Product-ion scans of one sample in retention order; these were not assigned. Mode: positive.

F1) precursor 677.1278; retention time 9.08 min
| m/z | rel. int. |
|---|---|
| 89.062 | 31 |
| 99.085 | 39 |
| 115.079 | 44 |
| 117.095 | 100 |
| 133.089 | 70 |
| 157.128 | 29 |
| 175.137 | 60 |
| 177.115 | 35 |
| 389.252 | 51 |
| 447.292 | 32 |
| 505.333 | 33 |
| 674.109 | 63 |
| 674.442 | 67 |
| 674.773 | 44 |

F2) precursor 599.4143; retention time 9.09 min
| m/z | rel. int. |
|---|---|
| 87.048 | 29 |
| 117.096 | 66 |
| 133.089 | 32 |
| 175.136 | 56 |
| 313.199 | 30 |
| 331.212 | 36 |
| 371.242 | 34 |
| 389.254 | 58 |
| 421.242 | 28 |
| 447.296 | 100 |
| 505.337 | 52 |
| 563.378 | 46 |
| 595.377 | 32 |
| 596.385 | 38 |

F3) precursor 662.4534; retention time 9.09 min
| m/z | rel. int. |
|---|---|
| 89.065 | 38 |
| 99.084 | 34 |
| 117.095 | 47 |
| 133.089 | 34 |
| 175.137 | 53 |
| 233.177 | 31 |
| 389.251 | 34 |
| 505.330 | 34 |
| 659.431 | 95 |
| 659.697 | 42 |
| 659.770 | 100 |
| 659.946 | 33 |
| 660.100 | 85 |
| 660.437 | 34 |

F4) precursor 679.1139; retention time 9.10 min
| m/z | rel. int. |
|---|---|
| 117.095 | 12 |
| 133.089 | 10 |
| 175.137 | 7 |
| 177.117 | 5 |
| 233.179 | 6 |
| 389.250 | 6 |
| 447.292 | 6 |
| 505.335 | 7 |
| 563.371 | 5 |
| 676.091 | 5 |
| 676.430 | 6 |
| 677.080 | 7 |
| 677.412 | 10 |
| 679.116 | 100 |

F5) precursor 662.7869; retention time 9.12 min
| m/z | rel. int. |
|---|---|
| 87.048 | 35 |
| 89.063 | 48 |
| 99.085 | 29 |
| 115.078 | 33 |
| 117.094 | 100 |
| 133.089 | 61 |
| 175.137 | 43 |
| 389.253 | 45 |
| 447.291 | 57 |
| 505.334 | 49 |
| 563.377 | 27 |
| 659.430 | 33 |
| 659.764 | 29 |
| 660.441 | 26 |

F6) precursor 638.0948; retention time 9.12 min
| m/z | rel. int. |
|---|---|
| 87.049 | 26 |
| 117.096 | 35 |
| 133.090 | 19 |
| 175.137 | 30 |
| 389.253 | 18 |
| 447.295 | 33 |
| 505.336 | 22 |
| 563.378 | 18 |
| 621.418 | 13 |
| 634.753 | 56 |
| 635.089 | 100 |
| 635.421 | 50 |
| 635.751 | 24 |
| 636.089 | 15 |

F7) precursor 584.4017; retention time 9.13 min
| m/z | rel. int. |
|---|---|
| 117.094 | 98 |
| 133.092 | 63 |
| 233.176 | 69 |
| 319.172 | 58 |
| 371.242 | 59 |
| 389.254 | 100 |
| 432.269 | 60 |
| 447.294 | 96 |
| 493.301 | 60 |
| 505.336 | 83 |
| 563.374 | 73 |
| 581.052 | 78 |
| 582.365 | 88 |
| 582.881 | 84 |

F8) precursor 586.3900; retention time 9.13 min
| m/z | rel. int. |
|---|---|
| 117.095 | 15 |
| 133.089 | 5 |
| 175.138 | 6 |
| 233.179 | 5 |
| 319.175 | 5 |
| 331.215 | 5 |
| 389.250 | 9 |
| 447.290 | 15 |
| 505.331 | 10 |
| 563.376 | 6 |
| 583.377 | 6 |
| 584.375 | 7 |
| 584.876 | 6 |
| 586.390 | 100 |

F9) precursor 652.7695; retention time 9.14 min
| m/z | rel. int. |
|---|---|
| 117.094 | 9 |
| 133.091 | 5 |
| 175.137 | 7 |
| 389.253 | 7 |
| 447.296 | 6 |
| 505.333 | 6 |
| 563.375 | 5 |
| 649.428 | 68 |
| 649.763 | 100 |
| 650.098 | 49 |
| 650.430 | 28 |
| 650.772 | 9 |
| 651.103 | 4 |

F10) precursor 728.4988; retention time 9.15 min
| m/z | rel. int. |
|---|---|
| 117.095 | 8 |
| 157.108 | 2 |
| 175.137 | 4 |
| 186.128 | 3 |
| 233.178 | 3 |
| 313.202 | 3 |
| 331.211 | 2 |
| 389.253 | 6 |
| 447.294 | 8 |
| 505.335 | 6 |
| 563.377 | 5 |
| 621.421 | 5 |
| 679.460 | 4 |
| 728.499 | 100 |

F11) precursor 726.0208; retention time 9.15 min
| m/z | rel. int. |
|---|---|
| 99.084 | 38 |
| 115.079 | 33 |
| 117.095 | 94 |
| 157.126 | 43 |
| 175.136 | 100 |
| 233.179 | 49 |
| 389.253 | 71 |
| 447.293 | 91 |
| 505.335 | 80 |
| 563.379 | 71 |
| 621.418 | 52 |
| 679.464 | 40 |
| 722.808 | 30 |
| 723.141 | 36 |

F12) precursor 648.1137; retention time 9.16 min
| m/z | rel. int. |
|---|---|
| 115.080 | 38 |
| 117.095 | 100 |
| 157.125 | 48 |
| 175.137 | 92 |
| 177.118 | 50 |
| 313.201 | 36 |
| 389.254 | 53 |
| 447.293 | 72 |
| 505.333 | 45 |
| 563.378 | 44 |
| 621.423 | 45 |
| 644.755 | 57 |
| 645.090 | 59 |
| 645.424 | 49 |

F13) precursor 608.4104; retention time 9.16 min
| m/z | rel. int. |
|---|---|
| 87.047 | 73 |
| 103.041 | 53 |
| 117.095 | 100 |
| 157.127 | 67 |
| 175.138 | 55 |
| 233.177 | 57 |
| 389.253 | 82 |
| 447.293 | 85 |
| 468.284 | 59 |
| 505.334 | 61 |
| 563.375 | 89 |
| 605.392 | 85 |
| 605.726 | 71 |
| 606.400 | 81 |

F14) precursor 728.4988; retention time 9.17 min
| m/z | rel. int. |
|---|---|
| 117.095 | 6 |
| 157.108 | 3 |
| 157.124 | 2 |
| 175.137 | 5 |
| 186.127 | 3 |
| 233.178 | 2 |
| 331.212 | 3 |
| 389.253 | 6 |
| 447.293 | 7 |
| 505.334 | 7 |
| 563.377 | 6 |
| 621.422 | 5 |
| 679.463 | 3 |
| 728.500 | 100 |

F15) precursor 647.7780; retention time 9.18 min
| m/z | rel. int. |
|---|---|
| 99.084 | 44 |
| 117.095 | 100 |
| 133.089 | 69 |
| 175.137 | 65 |
| 233.177 | 44 |
| 313.202 | 45 |
| 389.251 | 77 |
| 447.294 | 93 |
| 505.334 | 78 |
| 563.378 | 45 |
| 621.418 | 46 |
| 644.420 | 51 |
| 644.758 | 60 |
| 645.093 | 58 |

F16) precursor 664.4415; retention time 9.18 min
| m/z | rel. int. |
|---|---|
| 115.079 | 5 |
| 117.095 | 10 |
| 175.135 | 7 |
| 177.115 | 5 |
| 313.200 | 5 |
| 371.242 | 5 |
| 389.252 | 10 |
| 433.266 | 6 |
| 437.237 | 6 |
| 447.294 | 14 |
| 505.333 | 8 |
| 563.378 | 8 |
| 621.416 | 5 |
| 664.439 | 100 |

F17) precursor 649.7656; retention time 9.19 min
| m/z | rel. int. |
|---|---|
| 117.094 | 11 |
| 133.089 | 6 |
| 175.136 | 8 |
| 389.250 | 12 |
| 440.271 | 5 |
| 447.295 | 10 |
| 498.309 | 5 |
| 505.337 | 10 |
| 563.372 | 7 |
| 621.421 | 7 |
| 625.381 | 5 |
| 647.426 | 5 |
| 647.729 | 6 |
| 649.764 | 100 |

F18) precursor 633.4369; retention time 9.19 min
| m/z | rel. int. |
|---|---|
| 87.049 | 42 |
| 117.094 | 100 |
| 133.089 | 47 |
| 157.126 | 42 |
| 175.137 | 62 |
| 233.179 | 48 |
| 349.183 | 44 |
| 389.253 | 71 |
| 447.290 | 65 |
| 505.331 | 64 |
| 563.374 | 39 |
| 630.080 | 60 |
| 630.411 | 44 |
| 631.902 | 60 |

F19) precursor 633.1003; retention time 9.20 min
| m/z | rel. int. |
|---|---|
| 87.048 | 34 |
| 99.085 | 40 |
| 115.078 | 38 |
| 117.096 | 100 |
| 133.090 | 51 |
| 175.136 | 81 |
| 349.187 | 32 |
| 389.250 | 68 |
| 447.291 | 84 |
| 505.334 | 81 |
| 563.377 | 57 |
| 621.417 | 48 |
| 630.081 | 59 |
| 630.412 | 36 |

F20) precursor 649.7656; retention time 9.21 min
| m/z | rel. int. |
|---|---|
| 117.095 | 11 |
| 133.090 | 5 |
| 157.124 | 6 |
| 175.137 | 7 |
| 313.200 | 5 |
| 389.251 | 11 |
| 447.297 | 12 |
| 505.335 | 8 |
| 527.335 | 6 |
| 563.377 | 8 |
| 621.421 | 6 |
| 625.380 | 6 |
| 648.063 | 6 |
| 649.764 | 100 |

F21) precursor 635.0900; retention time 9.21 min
| m/z | rel. int. |
|---|---|
| 87.049 | 5 |
| 99.084 | 5 |
| 115.080 | 5 |
| 117.095 | 8 |
| 133.090 | 5 |
| 175.137 | 6 |
| 389.251 | 9 |
| 447.293 | 12 |
| 476.299 | 5 |
| 505.334 | 11 |
| 563.374 | 8 |
| 621.415 | 5 |
| 632.405 | 5 |
| 635.088 | 100 |

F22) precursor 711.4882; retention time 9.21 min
| m/z | rel. int. |
|---|---|
| 87.049 | 32 |
| 99.085 | 34 |
| 115.079 | 34 |
| 117.095 | 100 |
| 133.090 | 66 |
| 157.126 | 26 |
| 166.094 | 27 |
| 175.137 | 86 |
| 177.117 | 36 |
| 233.178 | 41 |
| 447.294 | 31 |
| 708.129 | 43 |
| 708.461 | 74 |
| 708.803 | 44 |

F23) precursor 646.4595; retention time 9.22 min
| m/z | rel. int. |
|---|---|
| 99.084 | 17 |
| 117.095 | 41 |
| 175.136 | 19 |
| 389.255 | 28 |
| 393.210 | 18 |
| 447.294 | 29 |
| 505.338 | 24 |
| 563.378 | 18 |
| 620.412 | 13 |
| 621.419 | 17 |
| 625.380 | 16 |
| 644.087 | 96 |
| 644.421 | 100 |
| 644.754 | 66 |

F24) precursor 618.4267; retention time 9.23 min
| m/z | rel. int. |
|---|---|
| 115.079 | 39 |
| 117.095 | 97 |
| 133.090 | 44 |
| 157.124 | 40 |
| 175.137 | 58 |
| 233.179 | 44 |
| 313.200 | 36 |
| 389.253 | 67 |
| 447.295 | 100 |
| 505.331 | 69 |
| 563.379 | 37 |
| 595.366 | 38 |
| 615.405 | 70 |
| 615.742 | 51 |

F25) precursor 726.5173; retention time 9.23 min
| m/z | rel. int. |
|---|---|
| 87.048 | 45 |
| 115.079 | 43 |
| 117.095 | 100 |
| 133.091 | 36 |
| 157.126 | 58 |
| 175.138 | 89 |
| 233.178 | 67 |
| 313.201 | 36 |
| 389.254 | 90 |
| 447.294 | 97 |
| 505.337 | 74 |
| 563.375 | 64 |
| 621.420 | 78 |
| 679.461 | 48 |

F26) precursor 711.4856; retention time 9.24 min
| m/z | rel. int. |
|---|---|
| 87.048 | 38 |
| 89.065 | 37 |
| 99.084 | 42 |
| 115.080 | 34 |
| 117.095 | 100 |
| 133.090 | 64 |
| 157.125 | 34 |
| 175.135 | 67 |
| 177.116 | 37 |
| 233.178 | 44 |
| 389.250 | 40 |
| 708.126 | 67 |
| 708.467 | 63 |
| 708.804 | 41 |

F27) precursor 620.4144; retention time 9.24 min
| m/z | rel. int. |
|---|---|
| 117.094 | 10 |
| 157.126 | 4 |
| 175.138 | 9 |
| 177.115 | 4 |
| 331.212 | 4 |
| 363.201 | 4 |
| 389.255 | 11 |
| 421.243 | 4 |
| 447.295 | 10 |
| 505.334 | 8 |
| 537.326 | 4 |
| 563.376 | 5 |
| 595.368 | 5 |
| 620.412 | 100 |

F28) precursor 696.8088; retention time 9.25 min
| m/z | rel. int. |
|---|---|
| 89.064 | 31 |
| 99.084 | 43 |
| 115.079 | 42 |
| 117.095 | 92 |
| 133.090 | 78 |
| 157.127 | 44 |
| 175.136 | 60 |
| 177.115 | 37 |
| 233.176 | 35 |
| 389.255 | 40 |
| 683.420 | 33 |
| 693.455 | 86 |
| 693.790 | 100 |
| 694.122 | 63 |

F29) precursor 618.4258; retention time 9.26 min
| m/z | rel. int. |
|---|---|
| 117.095 | 100 |
| 133.089 | 32 |
| 157.123 | 33 |
| 175.137 | 48 |
| 233.176 | 34 |
| 389.254 | 90 |
| 447.294 | 79 |
| 505.336 | 60 |
| 537.326 | 31 |
| 563.378 | 37 |
| 595.370 | 51 |
| 615.071 | 48 |
| 615.404 | 68 |
| 615.737 | 45 |

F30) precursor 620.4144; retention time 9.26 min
| m/z | rel. int. |
|---|---|
| 117.095 | 9 |
| 175.136 | 5 |
| 233.178 | 4 |
| 313.201 | 4 |
| 363.201 | 4 |
| 389.253 | 12 |
| 425.265 | 5 |
| 447.295 | 10 |
| 454.281 | 4 |
| 505.335 | 7 |
| 512.327 | 4 |
| 563.377 | 9 |
| 595.370 | 4 |
| 620.412 | 100 |

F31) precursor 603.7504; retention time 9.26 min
| m/z | rel. int. |
|---|---|
| 115.078 | 30 |
| 117.095 | 94 |
| 175.137 | 71 |
| 233.178 | 43 |
| 313.200 | 36 |
| 377.213 | 33 |
| 389.252 | 80 |
| 447.295 | 100 |
| 461.292 | 40 |
| 505.337 | 60 |
| 563.378 | 49 |
| 600.394 | 39 |
| 600.729 | 48 |
| 601.060 | 34 |

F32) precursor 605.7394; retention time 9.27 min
| m/z | rel. int. |
|---|---|
| 117.096 | 9 |
| 133.091 | 4 |
| 175.137 | 6 |
| 331.212 | 5 |
| 377.214 | 4 |
| 389.253 | 8 |
| 403.253 | 4 |
| 447.294 | 11 |
| 490.315 | 4 |
| 493.300 | 4 |
| 505.338 | 6 |
| 563.376 | 7 |
| 603.410 | 7 |
| 605.737 | 100 |

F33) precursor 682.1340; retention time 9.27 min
| m/z | rel. int. |
|---|---|
| 99.084 | 30 |
| 115.079 | 27 |
| 117.095 | 66 |
| 133.091 | 48 |
| 157.127 | 25 |
| 175.135 | 51 |
| 177.116 | 36 |
| 233.178 | 32 |
| 447.288 | 28 |
| 678.779 | 67 |
| 679.115 | 91 |
| 679.451 | 100 |
| 679.686 | 30 |
| 679.779 | 27 |

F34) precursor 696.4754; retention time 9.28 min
| m/z | rel. int. |
|---|---|
| 89.063 | 57 |
| 99.085 | 53 |
| 115.080 | 51 |
| 117.095 | 100 |
| 133.090 | 74 |
| 157.125 | 60 |
| 175.136 | 93 |
| 233.178 | 47 |
| 447.295 | 53 |
| 505.336 | 52 |
| 563.376 | 51 |
| 693.118 | 54 |
| 693.448 | 83 |
| 693.785 | 52 |

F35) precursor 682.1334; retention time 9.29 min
| m/z | rel. int. |
|---|---|
| 89.064 | 40 |
| 99.085 | 48 |
| 117.095 | 100 |
| 133.090 | 100 |
| 157.127 | 58 |
| 175.135 | 79 |
| 177.116 | 40 |
| 233.179 | 46 |
| 389.252 | 46 |
| 447.289 | 42 |
| 563.374 | 44 |
| 678.781 | 82 |
| 679.114 | 96 |
| 679.454 | 90 |

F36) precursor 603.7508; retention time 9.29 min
| m/z | rel. int. |
|---|---|
| 117.095 | 66 |
| 133.090 | 40 |
| 175.136 | 69 |
| 313.199 | 42 |
| 331.210 | 40 |
| 371.242 | 36 |
| 377.217 | 38 |
| 389.255 | 90 |
| 432.271 | 41 |
| 447.294 | 100 |
| 461.295 | 41 |
| 505.336 | 72 |
| 563.380 | 65 |
| 600.730 | 57 |

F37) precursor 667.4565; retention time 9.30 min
| m/z | rel. int. |
|---|---|
| 87.049 | 41 |
| 117.095 | 49 |
| 133.090 | 31 |
| 157.125 | 25 |
| 175.136 | 35 |
| 177.116 | 21 |
| 419.264 | 20 |
| 447.291 | 24 |
| 463.291 | 20 |
| 505.327 | 22 |
| 664.103 | 52 |
| 664.439 | 100 |
| 664.772 | 53 |
| 665.108 | 29 |

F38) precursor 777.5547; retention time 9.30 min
| m/z | rel. int. |
|---|---|
| 117.095 | 100 |
| 157.126 | 79 |
| 175.136 | 99 |
| 233.178 | 53 |
| 389.253 | 81 |
| 433.276 | 75 |
| 447.293 | 66 |
| 491.318 | 70 |
| 505.334 | 71 |
| 549.363 | 56 |
| 607.403 | 69 |
| 621.413 | 56 |
| 665.448 | 66 |
| 679.463 | 54 |

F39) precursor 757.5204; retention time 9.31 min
| m/z | rel. int. |
|---|---|
| 99.084 | 4 |
| 117.095 | 9 |
| 175.136 | 8 |
| 186.128 | 4 |
| 233.177 | 5 |
| 331.212 | 4 |
| 389.252 | 8 |
| 447.294 | 10 |
| 505.336 | 9 |
| 563.377 | 9 |
| 621.419 | 7 |
| 679.461 | 7 |
| 737.503 | 6 |
| 757.521 | 100 |

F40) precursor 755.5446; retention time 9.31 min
| m/z | rel. int. |
|---|---|
| 115.080 | 33 |
| 117.095 | 100 |
| 157.108 | 34 |
| 157.126 | 47 |
| 175.136 | 88 |
| 186.127 | 43 |
| 233.177 | 55 |
| 389.253 | 78 |
| 447.294 | 88 |
| 505.335 | 86 |
| 563.377 | 66 |
| 621.419 | 69 |
| 679.460 | 58 |
| 737.502 | 41 |

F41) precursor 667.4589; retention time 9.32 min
| m/z | rel. int. |
|---|---|
| 87.048 | 63 |
| 89.064 | 40 |
| 117.095 | 100 |
| 133.090 | 54 |
| 157.126 | 41 |
| 175.136 | 78 |
| 389.253 | 40 |
| 447.291 | 65 |
| 505.337 | 51 |
| 563.377 | 41 |
| 664.104 | 62 |
| 664.438 | 100 |
| 664.773 | 46 |
| 665.103 | 41 |

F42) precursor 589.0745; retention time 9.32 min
| m/z | rel. int. |
|---|---|
| 115.079 | 57 |
| 117.095 | 100 |
| 175.137 | 37 |
| 313.202 | 51 |
| 331.213 | 52 |
| 333.192 | 36 |
| 389.252 | 91 |
| 447.291 | 83 |
| 449.272 | 36 |
| 468.301 | 40 |
| 505.334 | 74 |
| 507.312 | 39 |
| 563.379 | 59 |
| 565.355 | 60 |

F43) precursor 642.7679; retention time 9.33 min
| m/z | rel. int. |
|---|---|
| 87.050 | 15 |
| 117.095 | 34 |
| 133.090 | 15 |
| 175.137 | 24 |
| 177.118 | 13 |
| 389.251 | 22 |
| 447.296 | 26 |
| 505.333 | 17 |
| 563.379 | 18 |
| 639.425 | 71 |
| 639.759 | 100 |
| 640.091 | 67 |
| 640.422 | 50 |
| 640.912 | 22 |

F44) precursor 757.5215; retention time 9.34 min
| m/z | rel. int. |
|---|---|
| 117.095 | 9 |
| 157.126 | 3 |
| 175.137 | 6 |
| 186.128 | 4 |
| 233.178 | 4 |
| 331.211 | 3 |
| 389.254 | 7 |
| 447.295 | 11 |
| 505.337 | 9 |
| 563.377 | 7 |
| 621.420 | 7 |
| 679.462 | 6 |
| 737.502 | 5 |
| 757.521 | 100 |

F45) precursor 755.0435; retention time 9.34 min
| m/z | rel. int. |
|---|---|
| 115.080 | 25 |
| 117.095 | 100 |
| 157.107 | 35 |
| 157.126 | 32 |
| 175.136 | 74 |
| 186.128 | 46 |
| 233.178 | 48 |
| 389.253 | 68 |
| 447.294 | 91 |
| 505.336 | 77 |
| 563.377 | 69 |
| 621.419 | 59 |
| 679.462 | 49 |
| 737.503 | 47 |

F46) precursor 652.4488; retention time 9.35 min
| m/z | rel. int. |
|---|---|
| 87.048 | 29 |
| 117.094 | 65 |
| 133.090 | 35 |
| 157.127 | 28 |
| 175.137 | 35 |
| 233.179 | 30 |
| 389.251 | 35 |
| 447.290 | 44 |
| 505.338 | 34 |
| 563.369 | 27 |
| 649.430 | 100 |
| 649.768 | 57 |
| 650.099 | 43 |
| 650.430 | 28 |

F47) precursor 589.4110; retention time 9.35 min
| m/z | rel. int. |
|---|---|
| 115.080 | 37 |
| 117.095 | 67 |
| 175.138 | 39 |
| 313.200 | 33 |
| 381.241 | 36 |
| 389.256 | 100 |
| 391.228 | 39 |
| 439.281 | 31 |
| 447.300 | 73 |
| 448.297 | 34 |
| 505.335 | 62 |
| 563.376 | 46 |
| 586.049 | 44 |
| 586.386 | 44 |

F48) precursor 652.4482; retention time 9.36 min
| m/z | rel. int. |
|---|---|
| 89.064 | 37 |
| 99.084 | 41 |
| 117.095 | 100 |
| 133.091 | 43 |
| 175.136 | 57 |
| 389.253 | 55 |
| 407.228 | 27 |
| 447.293 | 68 |
| 505.332 | 53 |
| 563.371 | 40 |
| 621.418 | 38 |
| 649.429 | 74 |
| 649.765 | 67 |
| 650.424 | 30 |

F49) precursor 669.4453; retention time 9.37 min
| m/z | rel. int. |
|---|---|
| 87.049 | 9 |
| 99.085 | 6 |
| 117.095 | 14 |
| 175.136 | 11 |
| 186.127 | 6 |
| 233.178 | 6 |
| 389.252 | 11 |
| 393.211 | 8 |
| 447.294 | 12 |
| 469.292 | 6 |
| 505.335 | 14 |
| 563.376 | 12 |
| 621.423 | 10 |
| 669.444 | 100 |

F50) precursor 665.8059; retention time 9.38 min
| m/z | rel. int. |
|---|---|
| 87.049 | 15 |
| 99.084 | 15 |
| 117.095 | 35 |
| 133.089 | 15 |
| 175.136 | 22 |
| 389.252 | 24 |
| 393.213 | 15 |
| 447.294 | 29 |
| 505.335 | 24 |
| 563.378 | 21 |
| 621.416 | 19 |
| 663.435 | 98 |
| 663.766 | 100 |
| 664.101 | 59 |

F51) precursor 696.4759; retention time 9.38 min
| m/z | rel. int. |
|---|---|
| 87.048 | 27 |
| 117.095 | 29 |
| 133.090 | 12 |
| 175.136 | 17 |
| 389.253 | 11 |
| 447.292 | 15 |
| 505.335 | 14 |
| 692.784 | 57 |
| 693.119 | 100 |
| 693.453 | 99 |
| 693.784 | 38 |
| 694.117 | 27 |
| 694.459 | 11 |
| 696.471 | 30 |

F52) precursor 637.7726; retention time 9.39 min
| m/z | rel. int. |
|---|---|
| 99.085 | 47 |
| 117.095 | 100 |
| 175.136 | 65 |
| 233.178 | 46 |
| 389.252 | 73 |
| 447.294 | 93 |
| 505.335 | 77 |
| 563.379 | 58 |
| 621.417 | 50 |
| 634.757 | 94 |
| 635.082 | 56 |
| 635.420 | 72 |
| 635.662 | 65 |
| 635.914 | 48 |

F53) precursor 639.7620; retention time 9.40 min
| m/z | rel. int. |
|---|---|
| 117.095 | 8 |
| 133.090 | 5 |
| 175.136 | 6 |
| 233.180 | 4 |
| 389.253 | 9 |
| 447.296 | 9 |
| 505.336 | 6 |
| 563.376 | 6 |
| 621.423 | 5 |
| 637.070 | 4 |
| 637.427 | 8 |
| 637.685 | 7 |
| 637.929 | 6 |
| 639.760 | 100 |

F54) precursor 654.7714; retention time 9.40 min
| m/z | rel. int. |
|---|---|
| 117.095 | 15 |
| 133.090 | 7 |
| 175.135 | 8 |
| 233.179 | 6 |
| 331.210 | 7 |
| 349.187 | 7 |
| 389.250 | 15 |
| 447.290 | 19 |
| 476.298 | 6 |
| 505.335 | 18 |
| 563.374 | 11 |
| 621.417 | 13 |
| 639.394 | 7 |
| 654.769 | 100 |

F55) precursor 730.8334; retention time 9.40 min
| m/z | rel. int. |
|---|---|
| 87.049 | 38 |
| 99.085 | 40 |
| 115.079 | 41 |
| 117.096 | 100 |
| 133.090 | 50 |
| 175.137 | 65 |
| 177.115 | 44 |
| 233.176 | 34 |
| 727.143 | 50 |
| 727.479 | 83 |
| 727.811 | 82 |
| 728.147 | 40 |
| 728.492 | 93 |
| 729.002 | 100 |

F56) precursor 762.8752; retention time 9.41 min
| m/z | rel. int. |
|---|---|
| 117.095 | 100 |
| 175.136 | 85 |
| 389.252 | 74 |
| 438.289 | 74 |
| 447.294 | 78 |
| 467.311 | 85 |
| 496.330 | 67 |
| 505.335 | 85 |
| 525.353 | 66 |
| 621.418 | 62 |
| 679.463 | 64 |
| 737.503 | 77 |
| 759.027 | 73 |
| 759.527 | 65 |

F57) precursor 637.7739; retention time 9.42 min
| m/z | rel. int. |
|---|---|
| 117.095 | 98 |
| 133.090 | 48 |
| 175.136 | 71 |
| 233.177 | 36 |
| 313.200 | 38 |
| 389.254 | 71 |
| 447.294 | 100 |
| 505.334 | 86 |
| 563.375 | 61 |
| 595.367 | 37 |
| 621.417 | 58 |
| 634.414 | 49 |
| 634.752 | 77 |
| 635.416 | 69 |

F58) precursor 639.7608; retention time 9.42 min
| m/z | rel. int. |
|---|---|
| 117.094 | 8 |
| 175.136 | 4 |
| 363.202 | 4 |
| 389.253 | 7 |
| 425.260 | 4 |
| 447.294 | 9 |
| 505.337 | 8 |
| 563.376 | 6 |
| 621.416 | 5 |
| 637.426 | 5 |
| 637.682 | 8 |
| 637.931 | 5 |
| 638.182 | 4 |
| 639.760 | 100 |

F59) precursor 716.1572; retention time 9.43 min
| m/z | rel. int. |
|---|---|
| 87.048 | 32 |
| 99.085 | 38 |
| 115.079 | 40 |
| 117.095 | 75 |
| 133.090 | 81 |
| 157.126 | 40 |
| 175.136 | 83 |
| 177.115 | 34 |
| 563.375 | 31 |
| 712.464 | 41 |
| 712.800 | 83 |
| 713.131 | 100 |
| 713.467 | 75 |
| 713.801 | 31 |

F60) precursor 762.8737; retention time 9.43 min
| m/z | rel. int. |
|---|---|
| 117.095 | 100 |
| 175.136 | 83 |
| 409.268 | 89 |
| 438.290 | 91 |
| 447.294 | 91 |
| 467.313 | 95 |
| 496.332 | 68 |
| 505.335 | 84 |
| 525.352 | 76 |
| 563.377 | 80 |
| 621.420 | 90 |
| 679.459 | 79 |
| 737.505 | 88 |
| 759.022 | 70 |

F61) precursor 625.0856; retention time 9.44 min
| m/z | rel. int. |
|---|---|
| 117.096 | 5 |
| 133.090 | 4 |
| 175.136 | 4 |
| 313.202 | 3 |
| 389.254 | 7 |
| 403.250 | 4 |
| 435.258 | 3 |
| 447.295 | 9 |
| 505.336 | 7 |
| 563.376 | 5 |
| 609.387 | 4 |
| 621.416 | 6 |
| 622.032 | 3 |
| 625.085 | 100 |

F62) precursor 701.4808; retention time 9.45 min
| m/z | rel. int. |
|---|---|
| 99.085 | 15 |
| 115.079 | 11 |
| 117.095 | 24 |
| 133.090 | 19 |
| 157.126 | 10 |
| 175.137 | 21 |
| 177.116 | 11 |
| 698.128 | 23 |
| 698.455 | 100 |
| 698.795 | 16 |
| 698.952 | 54 |
| 699.128 | 13 |
| 699.460 | 34 |
| 699.963 | 12 |

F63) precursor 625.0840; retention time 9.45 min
| m/z | rel. int. |
|---|---|
| 117.094 | 7 |
| 175.137 | 5 |
| 313.201 | 4 |
| 331.210 | 3 |
| 374.230 | 3 |
| 389.252 | 8 |
| 432.273 | 4 |
| 447.293 | 8 |
| 505.335 | 7 |
| 551.340 | 3 |
| 563.379 | 7 |
| 609.384 | 3 |
| 621.416 | 6 |
| 625.084 | 100 |

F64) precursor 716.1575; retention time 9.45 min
| m/z | rel. int. |
|---|---|
| 89.064 | 35 |
| 99.084 | 67 |
| 117.095 | 100 |
| 133.090 | 52 |
| 157.126 | 37 |
| 175.136 | 86 |
| 389.254 | 40 |
| 447.292 | 55 |
| 505.336 | 45 |
| 563.375 | 44 |
| 712.466 | 60 |
| 712.799 | 77 |
| 713.134 | 96 |
| 713.471 | 55 |

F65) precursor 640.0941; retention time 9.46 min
| m/z | rel. int. |
|---|---|
| 117.094 | 16 |
| 175.136 | 9 |
| 313.201 | 10 |
| 371.244 | 8 |
| 389.252 | 16 |
| 447.296 | 19 |
| 505.336 | 17 |
| 512.326 | 8 |
| 563.378 | 11 |
| 621.423 | 9 |
| 637.431 | 14 |
| 637.680 | 18 |
| 637.931 | 15 |
| 640.094 | 100 |

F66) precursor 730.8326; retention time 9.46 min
| m/z | rel. int. |
|---|---|
| 99.084 | 25 |
| 117.095 | 52 |
| 133.089 | 24 |
| 175.136 | 37 |
| 447.292 | 23 |
| 505.338 | 18 |
| 621.420 | 20 |
| 679.458 | 20 |
| 727.137 | 69 |
| 727.474 | 100 |
| 727.807 | 52 |
| 727.980 | 19 |
| 728.147 | 20 |
| 728.484 | 31 |

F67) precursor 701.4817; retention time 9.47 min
| m/z | rel. int. |
|---|---|
| 99.084 | 23 |
| 115.079 | 18 |
| 117.094 | 31 |
| 175.136 | 33 |
| 233.178 | 16 |
| 447.293 | 20 |
| 505.332 | 23 |
| 563.374 | 20 |
| 621.419 | 17 |
| 698.125 | 27 |
| 698.456 | 100 |
| 698.794 | 22 |
| 698.954 | 60 |
| 699.455 | 37 |

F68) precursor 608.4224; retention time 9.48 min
| m/z | rel. int. |
|---|---|
| 117.095 | 91 |
| 157.126 | 42 |
| 175.136 | 85 |
| 313.207 | 40 |
| 389.253 | 79 |
| 391.232 | 48 |
| 439.284 | 40 |
| 447.295 | 100 |
| 449.273 | 57 |
| 505.338 | 99 |
| 563.378 | 88 |
| 565.361 | 44 |
| 605.398 | 74 |
| 605.739 | 40 |

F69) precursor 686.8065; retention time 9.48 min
| m/z | rel. int. |
|---|---|
| 99.083 | 29 |
| 115.079 | 33 |
| 117.095 | 65 |
| 133.090 | 34 |
| 157.126 | 30 |
| 175.137 | 53 |
| 447.296 | 27 |
| 563.373 | 27 |
| 683.448 | 88 |
| 683.784 | 100 |
| 684.118 | 56 |
| 684.455 | 33 |
| 684.960 | 59 |
| 685.213 | 84 |

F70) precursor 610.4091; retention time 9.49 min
| m/z | rel. int. |
|---|---|
| 117.095 | 7 |
| 175.137 | 4 |
| 313.200 | 3 |
| 389.253 | 8 |
| 391.233 | 3 |
| 410.259 | 4 |
| 439.279 | 4 |
| 447.294 | 8 |
| 449.273 | 3 |
| 468.298 | 4 |
| 505.335 | 7 |
| 507.315 | 3 |
| 563.380 | 5 |
| 610.409 | 100 |

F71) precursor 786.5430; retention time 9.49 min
| m/z | rel. int. |
|---|---|
| 117.095 | 6 |
| 157.107 | 4 |
| 157.126 | 2 |
| 175.136 | 6 |
| 186.128 | 4 |
| 233.178 | 3 |
| 389.253 | 6 |
| 447.294 | 8 |
| 505.336 | 7 |
| 563.377 | 8 |
| 621.420 | 6 |
| 679.460 | 5 |
| 737.504 | 4 |
| 786.541 | 100 |

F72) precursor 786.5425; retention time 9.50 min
| m/z | rel. int. |
|---|---|
| 117.095 | 6 |
| 157.108 | 3 |
| 157.126 | 3 |
| 175.137 | 5 |
| 186.128 | 4 |
| 233.178 | 3 |
| 389.253 | 7 |
| 447.295 | 7 |
| 505.337 | 8 |
| 563.377 | 7 |
| 621.418 | 6 |
| 679.461 | 5 |
| 737.503 | 4 |
| 786.542 | 100 |

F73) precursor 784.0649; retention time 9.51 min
| m/z | rel. int. |
|---|---|
| 117.095 | 56 |
| 175.137 | 39 |
| 186.128 | 29 |
| 389.254 | 47 |
| 447.294 | 56 |
| 505.336 | 49 |
| 563.377 | 45 |
| 621.418 | 45 |
| 679.460 | 36 |
| 737.503 | 32 |
| 780.849 | 77 |
| 781.183 | 100 |
| 781.517 | 75 |
| 781.851 | 36 |

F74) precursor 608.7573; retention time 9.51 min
| m/z | rel. int. |
|---|---|
| 117.095 | 81 |
| 175.137 | 45 |
| 233.179 | 34 |
| 313.202 | 40 |
| 331.213 | 46 |
| 389.252 | 99 |
| 447.292 | 100 |
| 468.298 | 36 |
| 505.339 | 68 |
| 507.318 | 36 |
| 563.376 | 61 |
| 565.354 | 37 |
| 605.402 | 83 |
| 605.736 | 43 |

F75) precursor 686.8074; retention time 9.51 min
| m/z | rel. int. |
|---|---|
| 117.095 | 100 |
| 133.090 | 37 |
| 175.137 | 53 |
| 389.250 | 47 |
| 447.293 | 57 |
| 505.336 | 44 |
| 563.374 | 39 |
| 621.418 | 33 |
| 683.111 | 35 |
| 683.449 | 76 |
| 683.785 | 66 |
| 684.120 | 38 |
| 684.963 | 67 |
| 685.216 | 81 |

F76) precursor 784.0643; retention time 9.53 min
| m/z | rel. int. |
|---|---|
| 117.095 | 66 |
| 175.137 | 60 |
| 233.179 | 37 |
| 389.253 | 66 |
| 447.295 | 72 |
| 505.337 | 61 |
| 563.379 | 59 |
| 621.420 | 57 |
| 679.461 | 46 |
| 737.503 | 35 |
| 780.850 | 79 |
| 781.185 | 100 |
| 781.520 | 65 |
| 781.854 | 34 |

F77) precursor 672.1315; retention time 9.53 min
| m/z | rel. int. |
|---|---|
| 115.079 | 41 |
| 117.095 | 100 |
| 133.090 | 52 |
| 175.137 | 80 |
| 177.117 | 41 |
| 233.178 | 51 |
| 389.252 | 60 |
| 447.292 | 68 |
| 505.336 | 68 |
| 563.377 | 52 |
| 621.415 | 54 |
| 668.775 | 81 |
| 669.112 | 98 |
| 669.436 | 73 |

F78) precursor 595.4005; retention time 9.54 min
| m/z | rel. int. |
|---|---|
| 117.095 | 6 |
| 175.137 | 4 |
| 313.202 | 4 |
| 331.213 | 3 |
| 389.253 | 8 |
| 405.248 | 4 |
| 417.267 | 3 |
| 446.286 | 4 |
| 447.293 | 8 |
| 463.293 | 3 |
| 505.334 | 6 |
| 563.376 | 3 |
| 579.370 | 3 |
| 595.399 | 100 |

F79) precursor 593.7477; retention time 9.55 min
| m/z | rel. int. |
|---|---|
| 117.095 | 81 |
| 175.137 | 36 |
| 331.210 | 27 |
| 389.254 | 71 |
| 405.247 | 40 |
| 417.266 | 31 |
| 447.295 | 100 |
| 448.296 | 27 |
| 463.289 | 30 |
| 505.338 | 61 |
| 563.379 | 48 |
| 590.727 | 40 |
| 591.394 | 29 |
| 591.634 | 31 |

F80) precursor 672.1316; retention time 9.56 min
| m/z | rel. int. |
|---|---|
| 117.095 | 100 |
| 133.090 | 39 |
| 175.136 | 83 |
| 233.178 | 43 |
| 349.186 | 38 |
| 389.253 | 79 |
| 447.292 | 98 |
| 505.335 | 82 |
| 563.374 | 75 |
| 621.415 | 49 |
| 668.441 | 40 |
| 668.776 | 78 |
| 669.111 | 75 |
| 669.436 | 55 |

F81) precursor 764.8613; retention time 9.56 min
| m/z | rel. int. |
|---|---|
| 117.095 | 19 |
| 175.137 | 15 |
| 409.270 | 17 |
| 438.291 | 18 |
| 447.295 | 19 |
| 467.312 | 19 |
| 496.333 | 21 |
| 505.335 | 14 |
| 525.355 | 14 |
| 554.374 | 15 |
| 621.421 | 15 |
| 679.463 | 16 |
| 737.501 | 16 |
| 764.864 | 100 |

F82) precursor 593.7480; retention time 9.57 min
| m/z | rel. int. |
|---|---|
| 117.094 | 69 |
| 175.136 | 45 |
| 313.200 | 41 |
| 347.209 | 36 |
| 389.253 | 89 |
| 405.251 | 38 |
| 446.285 | 49 |
| 447.295 | 100 |
| 463.293 | 45 |
| 505.337 | 94 |
| 563.374 | 58 |
| 590.718 | 40 |
| 591.386 | 46 |
| 591.889 | 53 |

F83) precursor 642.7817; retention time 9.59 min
| m/z | rel. int. |
|---|---|
| 117.095 | 74 |
| 133.090 | 32 |
| 157.126 | 44 |
| 175.136 | 54 |
| 233.179 | 37 |
| 389.255 | 42 |
| 447.297 | 49 |
| 505.335 | 43 |
| 563.381 | 37 |
| 621.418 | 34 |
| 639.421 | 100 |
| 639.760 | 73 |
| 640.094 | 45 |
| 640.422 | 45 |

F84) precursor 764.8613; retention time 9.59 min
| m/z | rel. int. |
|---|---|
| 117.095 | 14 |
| 380.249 | 14 |
| 389.253 | 14 |
| 409.270 | 16 |
| 438.291 | 19 |
| 447.295 | 20 |
| 467.313 | 20 |
| 496.332 | 19 |
| 525.355 | 18 |
| 621.419 | 13 |
| 679.461 | 14 |
| 737.502 | 15 |
| 761.502 | 13 |
| 764.865 | 100 |

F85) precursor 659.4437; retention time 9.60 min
| m/z | rel. int. |
|---|---|
| 117.095 | 11 |
| 133.089 | 5 |
| 175.137 | 6 |
| 371.244 | 5 |
| 389.253 | 13 |
| 425.265 | 6 |
| 447.294 | 14 |
| 454.290 | 6 |
| 483.307 | 5 |
| 505.337 | 11 |
| 563.379 | 7 |
| 621.420 | 9 |
| 653.408 | 5 |
| 659.443 | 100 |

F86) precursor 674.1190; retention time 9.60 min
| m/z | rel. int. |
|---|---|
| 99.085 | 5 |
| 117.095 | 14 |
| 157.126 | 6 |
| 175.137 | 12 |
| 349.187 | 7 |
| 389.250 | 16 |
| 447.292 | 19 |
| 448.295 | 6 |
| 476.296 | 6 |
| 505.330 | 11 |
| 563.371 | 13 |
| 621.418 | 12 |
| 639.398 | 7 |
| 674.119 | 100 |

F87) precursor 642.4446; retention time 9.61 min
| m/z | rel. int. |
|---|---|
| 117.095 | 83 |
| 175.136 | 61 |
| 389.254 | 67 |
| 447.295 | 100 |
| 461.290 | 34 |
| 505.335 | 70 |
| 563.377 | 55 |
| 609.382 | 42 |
| 621.417 | 58 |
| 639.089 | 36 |
| 639.167 | 41 |
| 639.422 | 96 |
| 639.759 | 48 |
| 640.414 | 34 |

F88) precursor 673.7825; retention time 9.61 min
| m/z | rel. int. |
|---|---|
| 117.095 | 9 |
| 157.127 | 5 |
| 175.137 | 8 |
| 331.207 | 4 |
| 349.185 | 5 |
| 389.252 | 10 |
| 447.293 | 15 |
| 476.299 | 4 |
| 505.332 | 12 |
| 534.337 | 5 |
| 563.373 | 9 |
| 621.414 | 8 |
| 639.389 | 5 |
| 673.782 | 100 |

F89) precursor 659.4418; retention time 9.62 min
| m/z | rel. int. |
|---|---|
| 117.095 | 11 |
| 175.137 | 8 |
| 186.128 | 5 |
| 363.203 | 6 |
| 389.254 | 11 |
| 396.244 | 6 |
| 425.263 | 7 |
| 447.293 | 13 |
| 483.309 | 6 |
| 505.335 | 12 |
| 563.376 | 10 |
| 621.420 | 9 |
| 653.409 | 6 |
| 659.442 | 100 |

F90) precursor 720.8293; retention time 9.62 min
| m/z | rel. int. |
|---|---|
| 87.048 | 34 |
| 99.084 | 39 |
| 115.080 | 30 |
| 117.095 | 90 |
| 133.090 | 38 |
| 157.126 | 26 |
| 175.136 | 61 |
| 177.117 | 33 |
| 233.179 | 27 |
| 717.138 | 35 |
| 717.473 | 95 |
| 717.810 | 100 |
| 718.141 | 57 |
| 718.475 | 44 |

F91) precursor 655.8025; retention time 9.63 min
| m/z | rel. int. |
|---|---|
| 117.095 | 22 |
| 133.090 | 12 |
| 175.136 | 18 |
| 389.252 | 20 |
| 447.294 | 28 |
| 483.303 | 11 |
| 505.337 | 19 |
| 512.328 | 12 |
| 563.379 | 17 |
| 621.421 | 14 |
| 629.756 | 10 |
| 653.428 | 100 |
| 653.763 | 96 |
| 654.098 | 71 |

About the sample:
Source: Mus musculus
Acquired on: impact
Sample: health: Chagas disease (infected); extract: 50% methanol; infection phase: post; time: day 17 post-infection; method: LC-MS C18 positive ESI, maXis Impact; treatment: Trypanosoma cruzi infection (CL+Luc); material: feces; latitude and longitude as deposited: 32.84 N, 117.26 W
Tags: Chagas, fecal, Trypanosoma cruzi
Repository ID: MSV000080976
